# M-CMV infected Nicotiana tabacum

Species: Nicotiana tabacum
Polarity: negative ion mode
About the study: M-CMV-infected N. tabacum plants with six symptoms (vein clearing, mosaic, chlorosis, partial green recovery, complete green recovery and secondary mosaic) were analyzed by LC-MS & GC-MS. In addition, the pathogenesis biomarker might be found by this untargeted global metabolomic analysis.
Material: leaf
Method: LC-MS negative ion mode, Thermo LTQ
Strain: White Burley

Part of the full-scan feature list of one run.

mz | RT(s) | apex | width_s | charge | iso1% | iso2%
729.3 | 302 | 4.9e2 | 6 | - | - | -
605.4 | 303 | 4.2e3 | 2 | - | - | -
305.2 | 303 | 2.5e3 | 2 | - | - | -
280.3 | 303 | 2.3e3 | 4 | - | - | -
451.4 | 303 | 1.8e3 | 2 | - | - | -
607.2 | 303 | 9.8e2 | 3 | - | - | -
474.5 | 303 | 9.5e2 | 3 | - | - | -
653.2 | 303 | 8.9e2 | 3 | - | - | -
932.0 | 303 | 7.7e2 | 4 | - | - | -
957.8 | 303 | 6.6e2 | 3 | - | - | -
796.5 | 303 | 6.5e2 | 5 | - | - | -
330.3 | 303 | 6.3e2 | 6 | - | - | -
441.3 | 303 | 6.3e2 | 5 | - | - | -
624.4 | 303 | 6.1e2 | 5 | - | - | -
541.4 | 303 | 5.0e2 | 8 | - | - | -
573.2 | 303 | 5.0e2 | 8 | - | - | -
285.1 | 303 | 3.9e3 | 2 | 1 | 22 | -
223.1 | 303 | 3.2e3 | 2 | - | - | -
937.2 | 303 | 2.4e3 | 1 | - | - | -
298.4 | 303 | 2.2e3 | 4 | - | - | -
424.4 | 303 | 2.1e3 | 3 | - | - | -
425.4 | 303 | 1.1e3 | 4 | - | - | -
224.2 | 303 | 1.0e3 | 7 | - | - | -
446.3 | 303 | 8.3e2 | 2 | - | - | -
362.5 | 303 | 8.2e2 | 17 | - | - | -
492.4 | 303 | 7.8e2 | 14 | - | - | -
426.4 | 303 | 5.8e2 | 6 | - | - | -
591.3 | 303 | 4.8e2 | 6 | - | - | -
430.1 | 304 | 4.2e3 | 2 | - | - | -
523.3 | 304 | 3.7e3 | 2 | 1 | 38 | -
409.2 | 304 | 2.0e3 | 4 | 1 | 40 | -
432.2 | 304 | 1.6e3 | 3 | - | - | -
377.2 | 304 | 1.0e3 | 4 | - | - | -
673.2 | 304 | 9.3e2 | 3 | - | - | -
717.1 | 304 | 7.9e2 | 3 | - | - | -
513.2 | 304 | 7.5e2 | 8 | - | - | -
468.2 | 304 | 6.9e2 | 3 | - | - | -
744.9 | 304 | 6.6e2 | 4 | - | - | -
467.2 | 304 | 6.0e2 | 5 | - | - | -
839.6 | 304 | 5.3e2 | 6 | - | - | -
247.1 | 304 | 1.6e3 | 3 | - | - | -
651.4 | 304 | 1.0e3 | 10 | - | - | -
465.3 | 304 | 8.4e2 | 6 | - | - | -
887.4 | 304 | 6.0e2 | 4 | - | - | -
636.6 | 304 | 5.6e2 | 8 | - | - | -
641.7 | 304 | 5.5e2 | 6 | - | - | -
257.2 | 305 | 2.5e3 | 4 | 1 | 27 | 30
531.0 | 305 | 1.8e3 | 2 | - | - | -
697.1 | 305 | 1.6e3 | 3 | - | - | -
782.4 | 305 | 7.3e2 | 3 | - | - | -
483.2 | 305 | 3.5e3 | 2 | 1 | 42 | -
396.1 | 305 | 3.1e3 | 2 | - | - | -
593.1 | 305 | 2.2e3 | 2 | - | - | -
267.3 | 305 | 1.7e3 | 7 | - | - | -
459.2 | 305 | 1.6e3 | 2 | 1 | 35 | -
397.2 | 305 | 1.5e3 | 3 | - | - | -
398.2 | 305 | 1.5e3 | 2 | - | - | -
433.3 | 305 | 1.4e3 | 4 | 1 | 38 | -
461.3 | 305 | 1.3e3 | 3 | - | - | -
475.3 | 305 | 9.2e2 | 5 | - | - | -
965.2 | 305 | 7.3e2 | 4 | - | - | -
500.6 | 305 | 7.2e2 | 9 | - | - | -
252.1 | 305 | 6.2e2 | 7 | - | - | -
547.3 | 305 | 6.0e2 | 4 | - | - | -
684.3 | 305 | 4.8e2 | 3 | - | - | -
373.0 | 306 | 1.7e3 | 14 | - | - | -
335.4 | 306 | 1.3e3 | 3 | - | - | -
473.3 | 306 | 1.1e3 | 4 | - | - | -
481.4 | 306 | 8.2e2 | 6 | - | - | -
567.3 | 306 | 7.4e2 | 12 | - | - | -
910.6 | 306 | 7.2e2 | 4 | - | - | -
502.3 | 306 | 7.0e2 | 3 | - | - | -
611.2 | 306 | 6.9e2 | 16 | - | - | -
709.2 | 306 | 6.9e2 | 8 | - | - | -
560.6 | 306 | 6.5e2 | 10 | - | - | -
579.3 | 306 | 2.2e3 | 1 | - | - | -
791.5 | 306 | 1.7e3 | 4 | 1 | 67 | -
751.4 | 306 | 9.8e2 | 6 | - | - | -
463.4 | 306 | 9.4e2 | 15 | - | - | -
342.6 | 306 | 8.4e2 | 4 | - | - | -
435.4 | 306 | 7.0e2 | 9 | - | - | -
590.8 | 306 | 6.0e2 | 6 | - | - | -
274.2 | 306 | 5.8e2 | 3 | - | - | -
562.5 | 306 | 5.3e2 | 6 | - | - | -
482.4 | 306 | 5.0e2 | 3 | - | - | -
321.3 | 307 | 4.0e3 | 2 | - | - | -
545.3 | 307 | 1.9e3 | 2 | 1 | 48 | -
376.7 | 307 | 1.5e3 | 3 | - | - | -
371.6 | 307 | 7.0e2 | 5 | - | - | -
714.5 | 307 | 6.9e2 | 5 | - | - | -
655.5 | 307 | 6.6e2 | 4 | - | - | -
642.6 | 307 | 5.9e2 | 3 | - | - | -
767.7 | 307 | 5.7e2 | 3 | - | - | -
676.6 | 307 | 5.3e2 | 7 | - | - | -
670.8 | 307 | 4.8e2 | 4 | - | - | -
315.3 | 307 | 3.0e3 | 10 | - | - | -
322.3 | 307 | 2.7e3 | 2 | - | - | -
359.0 | 307 | 1.9e3 | 1 | - | - | -
237.2 | 307 | 1.4e3 | 4 | - | - | -
757.5 | 307 | 1.1e3 | 4 | - | - | -
622.3 | 307 | 8.6e2 | 3 | - | - | -
633.3 | 307 | 8.5e2 | 11 | - | - | -
499.3 | 307 | 7.9e2 | 8 | - | - | -
626.4 | 307 | 5.9e2 | 5 | - | - | -
862.6 | 307 | 5.5e2 | 7 | - | - | -
569.4 | 307 | 4.9e2 | 8 | - | - | -
586.5 | 307 | 4.9e2 | 5 | - | - | -
573.4 | 307 | 4.6e2 | 3 | - | - | -
497.2 | 308 | 3.2e3 | 2 | - | - | -
206.4 | 308 | 2.3e3 | 2 | - | - | -
501.3 | 308 | 1.9e3 | 3 | - | - | -
314.5 | 308 | 1.3e3 | 6 | - | - | -
745.7 | 308 | 1.2e3 | 3 | 1 | 62 | -
386.4 | 308 | 9.8e2 | 3 | - | - | -
453.2 | 308 | 8.6e2 | 6 | - | - | -
685.1 | 308 | 7.2e2 | 8 | - | - | -
340.4 | 308 | 6.6e2 | 10 | - | - | -
602.7 | 308 | 6.4e2 | 3 | - | - | -
421.3 | 308 | 6.1e2 | 14 | - | - | -
498.5 | 308 | 1.1e3 | 9 | - | - | -
392.4 | 308 | 8.6e2 | 4 | - | - | -
457.1 | 308 | 8.0e2 | 5 | - | - | -
697.6 | 308 | 7.4e2 | 3 | - | - | -
721.2 | 308 | 7.1e2 | 3 | 1 | 69 | -
960.5 | 308 | 5.8e2 | 7 | - | - | -
619.2 | 309 | 3.9e3 | 2 | - | - | -
357.0 | 309 | 2.3e3 | 5 | - | - | -
621.3 | 309 | 1.6e3 | 2 | - | - | -
620.5 | 309 | 1.2e3 | 7 | - | - | -
272.5 | 309 | 1.1e3 | 4 | - | - | -
646.6 | 309 | 1.0e3 | 4 | - | - | -
368.4 | 309 | 8.5e2 | 3 | - | - | -
378.3 | 309 | 7.8e2 | 3 | - | - | -
488.6 | 309 | 7.6e2 | 10 | - | - | -
860.6 | 309 | 6.6e2 | 5 | - | - | -
496.6 | 309 | 6.3e2 | 3 | - | - | -
802.9 | 309 | 5.3e2 | 3 | - | - | -
288.2 | 309 | 3.9e3 | 2 | 1 | 23 | -
249.3 | 309 | 3.6e3 | 2 | - | - | -
342.4 | 309 | 1.9e3 | 3 | - | - | -
625.5 | 309 | 8.6e2 | 5 | - | - | -
379.1 | 309 | 7.2e2 | 7 | - | - | -
796.6 | 309 | 6.1e2 | 6 | - | - | -
774.3 | 309 | 5.1e2 | 9 | - | - | -
627.3 | 310 | 3.9e3 | 2 | 1 | 46 | -
443.3 | 310 | 1.8e3 | 2 | - | - | -
478.5 | 310 | 9.6e2 | 2 | - | - | -
681.2 | 310 | 9.6e2 | 9 | - | - | -
909.4 | 310 | 7.7e2 | 3 | - | - | -
479.4 | 310 | 7.2e2 | 4 | - | - | -
487.0 | 310 | 7.1e2 | 5 | - | - | -
755.5 | 310 | 6.4e2 | 9 | - | - | -
436.7 | 310 | 6.3e2 | 5 | - | - | -
248.5 | 310 | 6.3e2 | 4 | - | - | -
918.9 | 310 | 6.1e2 | 2 | - | - | -
711.3 | 310 | 5.6e2 | 5 | - | - | -
490.8 | 310 | 5.3e2 | 6 | - | - | -
422.4 | 310 | 4.9e2 | 3 | - | - | -
211.2 | 310 | 1.4e3 | 14 | - | - | -
643.4 | 310 | 1.1e3 | 4 | - | - | -
85.1 | 310 | 1.0e3 | 34 | - | - | -
354.5 | 310 | 8.3e2 | 5 | - | - | -
438.5 | 310 | 7.2e2 | 4 | - | - | -
410.4 | 310 | 5.3e2 | 3 | - | - | -
815.7 | 310 | 4.8e2 | 8 | - | - | -
381.4 | 311 | 2.8e3 | 4 | - | - | -
265.1 | 311 | 2.2e3 | 9 | - | - | -
86.2 | 311 | 1.0e3 | 20 | - | - | -
794.7 | 311 | 5.8e2 | 13 | - | - | -
236.3 | 311 | 5.5e2 | 5 | - | - | -
653.0 | 311 | 5.4e2 | 3 | - | - | -
807.6 | 311 | 5.2e2 | 3 | - | - | -
773.4 | 311 | 1.7e3 | 5 | - | - | -
613.5 | 311 | 1.4e3 | 4 | - | - | -
273.2 | 311 | 1.3e3 | 9 | - | - | -
316.4 | 311 | 1.1e3 | 12 | - | - | -
264.4 | 312 | 4.0e3 | 2 | - | - | -
356.6 | 312 | 2.4e3 | 6 | - | - | -
377.4 | 312 | 9.7e2 | 9 | - | - | -
763.4 | 312 | 6.7e2 | 11 | - | - | -
689.6 | 312 | 6.6e2 | 4 | - | - | -
891.5 | 312 | 5.7e2 | 11 | - | - | -
290.3 | 312 | 2.9e3 | 2 | - | - | -
921.5 | 312 | 2.6e3 | 2 | - | - | -
181.1 | 312 | 1.6e3 | 53 | - | - | -
398.7 | 312 | 1.3e3 | 4 | - | - | -
499.4 | 312 | 1.2e3 | 5 | - | - | -
509.3 | 312 | 9.5e2 | 7 | - | - | -
656.4 | 312 | 8.2e2 | 13 | - | - | -
716.7 | 312 | 8.1e2 | 2 | - | - | -
455.5 | 312 | 2.6e3 | 3 | - | - | -
761.3 | 312 | 2.0e3 | 5 | - | - | -
727.6 | 312 | 1.9e3 | 3 | - | - | -
489.4 | 312 | 1.8e3 | 5 | - | - | -
178.5 | 312 | 1.7e3 | 5 | - | - | -
581.5 | 312 | 1.3e3 | 1 | - | - | -
411.3 | 312 | 1.1e3 | 6 | - | - | -
512.7 | 312 | 1.0e3 | 2 | - | - | -
407.3 | 312 | 8.2e2 | 6 | - | - | -
959.5 | 312 | 7.9e2 | 4 | - | - | -
286.5 | 312 | 7.7e2 | 3 | - | - | -
673.3 | 312 | 7.6e2 | 6 | - | - | -
495.2 | 312 | 6.2e2 | 7 | - | - | -
928.7 | 312 | 6.2e2 | 2 | - | - | -
480.6 | 312 | 6.1e2 | 5 | - | - | -
783.5 | 312 | 5.4e2 | 5 | - | - | -
426.6 | 312 | 5.3e2 | 3 | - | - | -
420.5 | 312 | 4.9e2 | 4 | - | - | -
541.5 | 312 | 4.9e2 | 3 | - | - | -
681.9 | 312 | 4.6e2 | 4 | - | - | -
395.3 | 313 | 4.0e3 | 2 | 1 | 27 | -
193.2 | 313 | 4.0e3 | 2 | - | - | -
579.2 | 313 | 3.5e3 | 2 | - | - | -
393.4 | 313 | 2.1e3 | 3 | - | - | -
369.4 | 313 | 1.5e3 | 4 | - | - | -
461.5 | 313 | 1.4e3 | 12 | - | - | -
671.4 | 313 | 1.2e3 | 5 | - | - | -
487.5 | 313 | 9.6e2 | 6 | - | - | -
758.6 | 313 | 9.4e2 | 5 | - | - | -
453.4 | 313 | 8.5e2 | 4 | - | - | -
811.5 | 313 | 7.3e2 | 4 | - | - | -
739.3 | 313 | 6.1e2 | 3 | - | - | -
678.7 | 313 | 6.1e2 | 5 | - | - | -
917.6 | 313 | 5.2e2 | 11 | - | - | -
641.2 | 313 | 4.9e2 | 6 | - | - | -
221.4 | 313 | 3.2e3 | 2 | - | - | -
649.0 | 313 | 3.2e3 | 2 | 1 | 47 | 22
451.4 | 313 | 2.5e3 | 2 | - | - | -
632.6 | 313 | 2.2e3 | 3 | - | - | -
257.3 | 313 | 2.1e3 | 6 | - | - | -
391.3 | 313 | 1.4e3 | 7 | - | - | -
389.2 | 313 | 1.1e3 | 11 | - | - | -
272.4 | 313 | 9.6e2 | 6 | - | - | -
549.3 | 313 | 9.3e2 | 5 | - | - | -
689.3 | 313 | 8.9e2 | 7 | - | - | -
230.1 | 313 | 7.7e2 | 17 | - | - | -
407.5 | 313 | 6.7e2 | 3 | - | - | -
254.4 | 314 | 2.0e3 | 3 | - | - | -
399.3 | 314 | 2.0e3 | 4 | - | - | -
685.4 | 314 | 1.9e3 | 5 | - | - | -
327.3 | 314 | 1.7e3 | 18 | - | - | -
595.7 | 314 | 1.6e3 | 5 | - | - | -
670.8 | 314 | 1.5e3 | 4 | - | - | -
666.8 | 314 | 1.2e3 | 3 | - | - | -
231.1 | 314 | 1.1e3 | 35 | - | - | -
450.5 | 314 | 9.9e2 | 3 | - | - | -
893.3 | 314 | 8.4e2 | 3 | - | - | -
275.3 | 314 | 7.3e2 | 9 | - | - | -
808.4 | 314 | 4.9e2 | 4 | - | - | -
537.3 | 314 | 3.8e3 | 2 | - | - | -
657.4 | 314 | 3.3e3 | 2 | 1 | 33 | -
661.6 | 314 | 1.0e3 | 4 | - | - | -
340.6 | 314 | 8.9e2 | 6 | - | - | -
475.6 | 314 | 7.3e2 | 6 | - | - | -
703.5 | 314 | 7.2e2 | 9 | - | - | -
780.5 | 314 | 6.9e2 | 9 | - | - | -
565.5 | 314 | 6.5e2 | 7 | - | - | -
837.7 | 314 | 6.4e2 | 4 | - | - | -
535.4 | 314 | 6.3e2 | 3 | - | - | -
667.4 | 315 | 2.7e3 | 3 | - | - | -
359.4 | 315 | 2.5e3 | 6 | - | - | -
675.4 | 315 | 1.7e3 | 8 | - | - | -
282.5 | 315 | 1.3e3 | 13 | - | - | -
749.3 | 315 | 1.0e3 | 5 | - | - | -
110.1 | 315 | 7.6e2 | 20 | - | - | -
491.4 | 315 | 1.1e3 | 8 | - | - | -
370.4 | 315 | 9.3e2 | 9 | - | - | -
846.4 | 315 | 8.4e2 | 5 | - | - | -
583.5 | 315 | 6.1e2 | 4 | - | - | -
529.4 | 316 | 3.1e3 | 2 | - | - | -
384.5 | 316 | 2.8e3 | 3 | - | - | -
745.4 | 316 | 2.5e3 | 11 | 1 | 58 | -
383.4 | 316 | 1.9e3 | 6 | - | - | -
651.6 | 316 | 1.1e3 | 9 | - | - | -
876.5 | 316 | 1.1e3 | 5 | - | - | -
514.6 | 316 | 1.1e3 | 8 | - | - | -
563.4 | 316 | 1.0e3 | 4 | - | - | -
427.3 | 316 | 9.8e2 | 19 | - | - | -
669.4 | 316 | 9.3e2 | 9 | - | - | -
679.5 | 316 | 7.9e2 | 5 | - | - | -
692.7 | 316 | 7.8e2 | 6 | - | - | -
339.3 | 316 | 2.9e3 | 4 | - | - | -
415.3 | 316 | 2.3e3 | 8 | - | - | -
338.6 | 316 | 2.0e3 | 4 | - | - | -
429.3 | 316 | 1.7e3 | 12 | - | - | -
340.2 | 316 | 1.6e3 | 3 | - | - | -
844.8 | 316 | 1.0e3 | 6 | - | - | -
438.6 | 316 | 6.1e2 | 3 | - | - | -
643.5 | 316 | 5.4e2 | 3 | - | - | -
243.1 | 317 | 3.9e3 | 14 | - | - | -
928.8 | 317 | 3.1e3 | 3 | - | - | -
497.3 | 317 | 2.1e3 | 2 | - | - | -
513.3 | 317 | 1.7e3 | 4 | - | - | -
287.3 | 317 | 1.5e3 | 3 | - | - | -
747.5 | 317 | 1.4e3 | 3 | - | - | -
862.4 | 317 | 1.2e3 | 6 | 1 | 63 | -
716.8 | 317 | 1.1e3 | 6 | - | - | -
690.8 | 317 | 1.1e3 | 7 | - | - | -
416.3 | 317 | 1.1e3 | 13 | - | - | -
368.5 | 317 | 9.7e2 | 9 | - | - | -
782.6 | 317 | 8.8e2 | 3 | - | - | -
501.4 | 317 | 8.1e2 | 4 | - | - | -
303.3 | 317 | 7.5e2 | 14 | - | - | -
768.7 | 317 | 6.3e2 | 5 | - | - | -
579.2 | 317 | 4.5e3 | 2 | 1 | 52 | -
349.2 | 317 | 4.5e3 | 1 | 1 | 19 | -
233.3 | 317 | 3.9e3 | 2 | - | - | -
365.5 | 317 | 3.7e3 | 2 | - | - | -
929.8 | 317 | 3.1e3 | 2 | 1 | 41 | -
381.0 | 317 | 3.1e3 | 2 | - | - | -
362.4 | 317 | 2.9e3 | 2 | 1 | 38 | -
611.5 | 317 | 1.9e3 | 5 | - | - | -
180.1 | 317 | 1.9e3 | 38 | - | - | -
358.2 | 317 | 1.9e3 | 3 | - | - | -
274.3 | 317 | 1.8e3 | 2 | - | - | -
699.0 | 317 | 1.7e3 | 4 | - | - | -
366.4 | 317 | 1.5e3 | 4 | - | - | -
457.3 | 317 | 1.3e3 | 4 | - | - | -
599.4 | 317 | 1.2e3 | 9 | - | - | -
460.6 | 317 | 8.1e2 | 3 | - | - | -
596.6 | 318 | 4.1e3 | 4 | - | - | -
612.5 | 318 | 2.2e3 | 2 | - | - | -
682.3 | 318 | 1.4e3 | 5 | - | - | -
741.6 | 318 | 1.2e3 | 4 | - | - | -
373.3 | 318 | 3.3e3 | 8 | - | - | -
225.3 | 318 | 2.9e3 | 4 | - | - | -
237.3 | 318 | 2.6e3 | 3 | - | - | -
397.4 | 318 | 2.4e3 | 4 | - | - | -
931.8 | 318 | 1.2e3 | 4 | - | - | -
352.5 | 319 | 2.8e3 | 1 | - | - | -
292.4 | 319 | 2.4e3 | 4 | - | - | -
672.5 | 319 | 2.1e3 | 6 | - | - | -
673.4 | 319 | 2.0e3 | 3 | - | - | -
232.2 | 319 | 1.7e3 | 6 | - | - | -
740.5 | 319 | 1.3e3 | 9 | - | - | -
765.6 | 319 | 3.6e3 | 2 | 1 | 50 | -
875.5 | 319 | 2.2e3 | 5 | - | - | -
804.7 | 319 | 2.1e3 | 9 | - | - | -
374.4 | 319 | 2.1e3 | 8 | - | - | -
259.2 | 319 | 1.6e3 | 6 | - | - | -
392.8 | 319 | 1.5e3 | 2 | - | - | -
205.2 | 319 | 1.4e3 | 25 | - | - | -
891.5 | 319 | 1.3e3 | 7 | - | - | -
912.9 | 320 | 3.9e3 | 7 | - | - | -
305.3 | 320 | 1.5e3 | 5 | - | - | -
670.9 | 320 | 1.4e3 | 2 | - | - | -
854.4 | 320 | 1.3e3 | 3 | - | - | -
805.5 | 320 | 3.9e3 | 10 | - | - | -
861.4 | 320 | 2.5e3 | 10 | - | - | -
394.0 | 320 | 2.2e3 | 10 | - | - | -
807.3 | 320 | 1.9e3 | 1 | - | - | -
175.1 | 320 | 1.6e3 | 32 | - | - | -
971.7 | 320 | 1.5e3 | 7 | 1 | 91 | -
584.3 | 320 | 1.3e3 | 3 | - | - | -
856.5 | 320 | 1.3e3 | 5 | - | - | -
465.4 | 320 | 1.2e3 | 11 | - | - | -
824.7 | 320 | 9.7e2 | 4 | - | - | -
649.6 | 320 | 7.5e2 | 2 | - | - | -
969.5 | 320 | 6.7e2 | 5 | - | - | -
756.7 | 321 | 3.4e3 | 4 | 1 | 66 | -
667.0 | 321 | 2.1e3 | 3 | - | - | -
356.4 | 321 | 2.1e3 | 6 | - | - | -
860.3 | 321 | 1.5e3 | 2 | - | - | -
503.4 | 321 | 1.4e3 | 8 | - | - | -
963.6 | 321 | 1.3e3 | 5 | - | - | -
739.0 | 321 | 1.2e3 | 2 | - | - | -
598.5 | 321 | 1.1e3 | 4 | - | - | -
690.5 | 321 | 1.1e3 | 4 | - | - | -
795.7 | 321 | 9.1e2 | 7 | - | - | -
523.5 | 321 | 9.1e2 | 4 | - | - | -
842.7 | 321 | 4.3e3 | 10 | - | - | -
657.0 | 321 | 4.2e3 | 5 | 1 | 54 | -
604.6 | 321 | 3.3e3 | 2 | - | - | -
592.6 | 321 | 2.4e3 | 2 | - | - | -
623.1 | 321 | 2.3e3 | 4 | - | - | -
474.4 | 321 | 1.7e3 | 5 | - | - | -
626.8 | 321 | 1.4e3 | 7 | - | - | -
512.6 | 321 | 1.3e3 | 4 | - | - | -
992.4 | 321 | 1.3e3 | 4 | - | - | -
701.8 | 321 | 1.2e3 | 6 | - | - | -
884.5 | 321 | 1.0e3 | 3 | - | - | -
479.4 | 321 | 7.8e2 | 4 | - | - | -
894.5 | 321 | 7.0e2 | 5 | - | - | -
641.7 | 321 | 3.2e3 | 3 | - | - | -
657.6 | 321 | 3.1e3 | 4 | - | - | -
776.5 | 321 | 2.8e3 | 3 | - | - | -
708.9 | 321 | 2.5e3 | 2 | - | - | -
363.4 | 321 | 1.9e3 | 2 | - | - | -
680.6 | 321 | 1.8e3 | 8 | - | - | -
964.4 | 321 | 1.7e3 | 7 | - | - | -
388.7 | 321 | 1.5e3 | 9 | - | - | -
537.6 | 321 | 1.5e3 | 3 | - | - | -
721.7 | 321 | 1.4e3 | 6 | - | - | -
382.4 | 321 | 1.2e3 | 9 | - | - | -
467.5 | 321 | 1.2e3 | 3 | - | - | -
782.7 | 321 | 1.2e3 | 8 | - | - | -
665.4 | 321 | 1.1e3 | 7 | - | - | -
903.5 | 321 | 1.0e3 | 5 | - | - | -
944.5 | 321 | 9.8e2 | 7 | - | - | -
573.4 | 322 | 3.5e3 | 11 | 1 | 42 | -
